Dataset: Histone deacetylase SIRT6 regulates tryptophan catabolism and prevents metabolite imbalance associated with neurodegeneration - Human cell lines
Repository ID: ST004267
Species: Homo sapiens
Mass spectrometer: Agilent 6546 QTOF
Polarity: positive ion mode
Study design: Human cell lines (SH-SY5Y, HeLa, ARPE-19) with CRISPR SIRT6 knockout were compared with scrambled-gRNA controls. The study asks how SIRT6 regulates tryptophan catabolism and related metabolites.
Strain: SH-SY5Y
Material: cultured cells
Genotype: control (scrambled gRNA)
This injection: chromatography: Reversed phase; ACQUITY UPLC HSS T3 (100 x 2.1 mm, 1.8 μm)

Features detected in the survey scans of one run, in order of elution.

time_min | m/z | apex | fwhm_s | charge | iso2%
17.30 | 876.761 | 1.7e4 | 11 | - | -
17.30 | 400.211 | 1.7e4 | 11 | - | -
17.30 | 155.131 | 1.7e4 | 6 | - | -
17.30 | 622.611 | 1.6e4 | 13 | - | -
17.30 | 784.663 | 1.5e4 | 8 | - | -
17.30 | 793.674 | 1.5e4 | 9 | - | -
17.30 | 742.617 | 1.5e4 | 8 | - | -
17.30 | 448.435 | 1.5e4 | 11 | - | -
17.30 | 504.359 | 1.4e4 | 18 | - | -
17.32 | 240.180 | 6.8e4 | 16 | 1 | -
17.32 | 306.169 | 5.8e4 | 21 | 1 | -
17.32 | 431.384 | 4.6e4 | 6 | - | -
17.32 | 312.362 | 3.8e4 | 15 | 1 | -
17.32 | 113.071 | 3.4e4 | 11 | - | -
17.32 | 196.154 | 2.8e4 | 15 | - | -
17.32 | 328.232 | 1.9e4 | 15 | - | -
17.32 | 114.066 | 1.4e4 | 9 | - | -
17.34 | 115.123 | 7.5e4 | 8 | - | -
17.34 | 176.139 | 6.0e4 | 9 | - | -
17.34 | 700.556 | 5.9e4 | 19 | 1 | -
17.34 | 393.206 | 1.5e4 | 9 | - | -
17.36 | 677.480 | 4.9e4 | 10 | 1 | -
17.36 | 104.107 | 4.1e4 | 34 | - | -
17.36 | 130.097 | 3.4e4 | 16 | - | -
17.36 | 60.055 | 2.6e4 | 5 | - | -
17.36 | 631.495 | 1.8e4 | 14 | 1 | -
17.38 | 693.454 | 1.7e4 | 6 | - | -
17.40 | 633.453 | 9.8e4 | 9 | 1 | 11
17.40 | 173.201 | 4.7e4 | 8 | - | -
17.40 | 649.428 | 2.9e4 | 5 | 1 | -
17.40 | 137.071 | 2.7e4 | 15 | - | -
17.40 | 547.359 | 1.6e4 | 15 | - | -
17.40 | 429.296 | 1.5e4 | 18 | - | -
17.40 | 649.446 | 1.4e4 | 13 | 1 | -
17.40 | 503.333 | 1.4e4 | 15 | - | -
17.42 | 665.531 | 4.7e4 | 13 | 1 | -
17.42 | 96.922 | 3.1e4 | 9 | - | -
17.42 | 605.402 | 2.9e4 | 10 | 1 | -
17.42 | 605.421 | 2.3e4 | 13 | 1 | -
17.42 | 925.688 | 2.0e4 | 19 | 1 | -
17.42 | 445.312 | 1.6e4 | 16 | - | -
17.42 | 899.672 | 1.5e4 | 6 | - | -
17.45 | 487.359 | 1.2e5 | 14 | 1 | 6
17.45 | 531.386 | 8.2e4 | 13 | - | -
17.45 | 217.104 | 5.6e4 | 29 | 1 | -
17.45 | 517.370 | 4.8e4 | 13 | 1 | -
17.45 | 232.896 | 4.1e4 | 8 | - | -
17.45 | 206.893 | 2.9e4 | 10 | - | -
17.45 | 261.130 | 2.5e4 | 30 | - | -
17.45 | 410.855 | 2.5e4 | 8 | - | -
17.45 | 342.868 | 2.2e4 | 8 | - | -
17.45 | 725.121 | 2.1e4 | 8 | 1 | 60
17.45 | 208.891 | 1.9e4 | 9 | - | -
17.45 | 234.894 | 1.7e4 | 8 | - | -
17.45 | 344.865 | 1.6e4 | 6 | - | -
17.45 | 274.881 | 1.6e4 | 9 | - | -
17.47 | 355.281 | 7.5e4 | 13 | 1 | -
17.47 | 148.935 | 6.4e4 | 10 | - | -
17.47 | 473.344 | 5.6e4 | 14 | 1 | -
17.47 | 82.945 | 5.2e4 | 9 | - | -
17.47 | 385.291 | 5.0e4 | 13 | 1 | -
17.47 | 173.078 | 4.9e4 | 26 | - | -
17.47 | 218.919 | 4.4e4 | 13 | - | -
17.47 | 121.974 | 3.3e4 | 8 | - | -
17.47 | 341.265 | 2.9e4 | 13 | 1 | -
17.47 | 401.286 | 2.7e4 | 30 | 1 | -
17.47 | 478.842 | 2.3e4 | 6 | - | -
17.47 | 311.255 | 2.1e4 | 21 | - | -
17.47 | 150.932 | 2.0e4 | 10 | - | -
17.47 | 546.829 | 2.0e4 | 6 | - | -
17.47 | 357.260 | 1.8e4 | 14 | - | -
17.47 | 682.804 | 1.8e4 | 6 | - | -
17.47 | 614.816 | 1.8e4 | 6 | - | -
17.47 | 412.853 | 1.6e4 | 6 | - | -
17.47 | 305.156 | 1.5e4 | 30 | - | -
17.47 | 480.840 | 1.5e4 | 5 | - | -
17.47 | 368.871 | 1.4e4 | 16 | - | -
17.49 | 325.271 | 7.2e4 | 8 | 1 | -
17.49 | 352.897 | 5.4e4 | 13 | - | -
17.49 | 420.884 | 5.1e4 | 11 | - | -
17.49 | 284.909 | 4.4e4 | 13 | - | -
17.49 | 385.270 | 2.1e4 | 15 | - | -
17.49 | 201.232 | 1.9e4 | 11 | - | -
17.49 | 354.894 | 1.8e4 | 13 | - | -
17.49 | 422.881 | 1.8e4 | 13 | - | -
17.49 | 490.869 | 1.7e4 | 10 | - | -
17.49 | 190.901 | 1.6e4 | 10 | - | -
17.49 | 135.003 | 1.6e4 | 20 | - | -
17.49 | 286.906 | 1.5e4 | 14 | - | -
17.49 | 750.789 | 1.4e4 | 9 | - | -
17.49 | 283.093 | 1.4e4 | 10 | - | -
17.51 | 65.012 | 6.2e4 | 10 | - | -
17.51 | 488.871 | 4.8e4 | 10 | - | -
17.51 | 556.859 | 4.6e4 | 9 | - | -
17.51 | 185.115 | 4.3e4 | 28 | - | -
17.51 | 624.846 | 3.9e4 | 9 | - | -
17.51 | 692.833 | 3.8e4 | 9 | - | -
17.51 | 760.820 | 3.6e4 | 8 | - | -
17.51 | 828.808 | 3.1e4 | 8 | - | -
17.51 | 896.795 | 3.1e4 | 6 | - | -
